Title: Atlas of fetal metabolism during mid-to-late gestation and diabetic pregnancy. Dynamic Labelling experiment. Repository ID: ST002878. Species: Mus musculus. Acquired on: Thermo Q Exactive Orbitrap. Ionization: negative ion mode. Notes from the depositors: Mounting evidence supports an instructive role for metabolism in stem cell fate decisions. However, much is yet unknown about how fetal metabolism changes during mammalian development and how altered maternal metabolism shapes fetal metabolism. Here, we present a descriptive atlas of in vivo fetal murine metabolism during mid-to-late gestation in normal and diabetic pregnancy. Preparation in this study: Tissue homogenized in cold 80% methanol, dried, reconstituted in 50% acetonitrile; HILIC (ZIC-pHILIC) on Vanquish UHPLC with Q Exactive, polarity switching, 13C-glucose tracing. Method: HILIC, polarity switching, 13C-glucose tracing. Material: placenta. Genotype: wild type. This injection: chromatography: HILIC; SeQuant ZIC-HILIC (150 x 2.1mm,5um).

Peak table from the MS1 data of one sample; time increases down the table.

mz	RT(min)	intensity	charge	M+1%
116.9269	2.13	1.3e5	-	-
268.9232	2.13	1.0e5	-	-
343.8946	2.13	9.1e4	-	-
377.9809	2.13	8.6e4	-	-
483.9446	2.13	5.4e4	-	-
166.0454	2.13	3.5e4	-	-
695.8725	2.13	2.6e4	-	-
166.0469	2.13	2.5e4	-	-
178.0528	2.13	2.1e4	-	-
141.9221	2.13	1.4e4	-	-
735.8649	2.13	1.4e4	-	-
172.9563	2.19	1.2e5	-	-
240.0839	2.19	6.7e4	-	-
417.9735	2.19	6.4e4	-	-
589.9084	2.19	4.8e4	-	-
146.0807	2.19	4.3e4	-	-
523.9369	2.19	4.0e4	-	-
629.9008	2.19	3.5e4	-	-
321.0098	2.19	3.1e4	-	-
198.9985	2.19	2.4e4	-	-
118.0493	2.19	2.3e4	-	-
456.8321	2.19	2.3e4	-	-
210.0794	2.19	2.1e4	-	-
173.0440	2.19	2.0e4	-	-
241.0716	2.19	1.9e4	-	-
426.9734	2.19	1.7e4	-	-
466.9654	2.19	1.2e4	-	-
197.0917	2.19	1.0e4	-	-
135.0546	2.19	9.9e3	-	-
312.0097	2.24	9.6e4	-	-
154.9457	2.24	8.7e4	-	-
337.0370	2.24	4.4e4	-	-
252.0864	2.24	3.6e4	-	-
121.0328	2.24	2.7e4	-	-
231.0761	2.24	1.6e4	-	-
522.8031	2.24	1.6e4	-	-
384.8922	2.24	1.3e4	-	-
116.9193	2.24	9.4e3	-	-
109.0279	2.29	5.0e4	-	-
177.0211	2.29	4.7e4	-	-
197.0214	2.29	3.8e4	-	-
74.9893	2.29	2.5e4	-	-
192.0321	2.29	1.6e4	-	-
131.0348	2.29	1.2e4	-	-
377.1404	2.29	1.1e4	-	-
124.0387	2.29	1.0e4	-	-
203.0181	2.35	1.9e4	-	-
158.0442	2.35	1.6e4	-	-
222.0757	2.35	1.3e4	-	-
296.0807	2.35	1.2e4	-	-
202.0708	2.35	9.5e3	-	-
136.9413	2.35	9.4e3	-	-
202.0494	2.41	1.6e5	1	11
123.9004	2.41	4.1e4	-	-
152.9847	2.41	3.0e4	-	-
447.2075	2.41	1.4e4	-	-
378.9528	2.41	1.1e4	-	-
162.0294	2.41	1.0e4	-	-
124.9898	2.47	1.2e5	-	-
114.9347	2.47	7.2e4	-	-
96.9585	2.47	3.1e4	-	-
190.0357	2.47	3.0e4	-	-
116.9328	2.47	3.0e4	-	-
132.8662	2.47	1.8e4	-	-
125.8986	2.47	1.6e4	-	-
169.0159	2.47	1.5e4	-	-
130.9296	2.47	1.4e4	-	-
260.9276	2.47	1.0e4	-	-
282.9093	2.47	9.5e3	-	-
191.0282	2.53	2.1e4	-	-
263.0637	2.53	2.0e4	-	-
198.0393	2.53	1.9e4	-	-
415.1814	2.53	9.3e3	-	-
189.9411	2.53	8.0e3	-	-
241.0816	2.59	7.1e4	-	-
277.0584	2.59	4.6e4	-	-
279.0555	2.59	1.6e4	-	-
336.3255	2.59	1.1e4	-	-
233.0111	2.59	1.0e4	-	-
269.1020	2.59	9.8e3	-	-
335.8820	2.59	9.6e3	-	-
133.9901	2.59	8.7e3	-	-
418.1820	2.59	8.4e3	-	-
164.9847	2.64	9.6e4	-	-
180.9246	2.64	4.4e4	-	-
352.8603	2.64	4.1e4	-	-
226.0470	2.64	2.2e4	-	-
107.0428	2.64	1.6e4	-	-
158.0594	2.64	1.6e4	-	-
153.9928	2.64	1.4e4	-	-
122.0342	2.64	1.2e4	-	-
394.8495	2.64	1.1e4	-	-
144.0551	2.64	1.1e4	-	-
401.8537	2.64	9.0e3	-	-
305.2143	2.64	8.6e3	-	-
132.0108	2.70	1.3e5	-	-
246.0559	2.70	4.4e4	-	-
392.8528	2.70	2.9e4	-	-
196.0636	2.70	2.2e4	-	-
227.9958	2.70	2.0e4	-	-
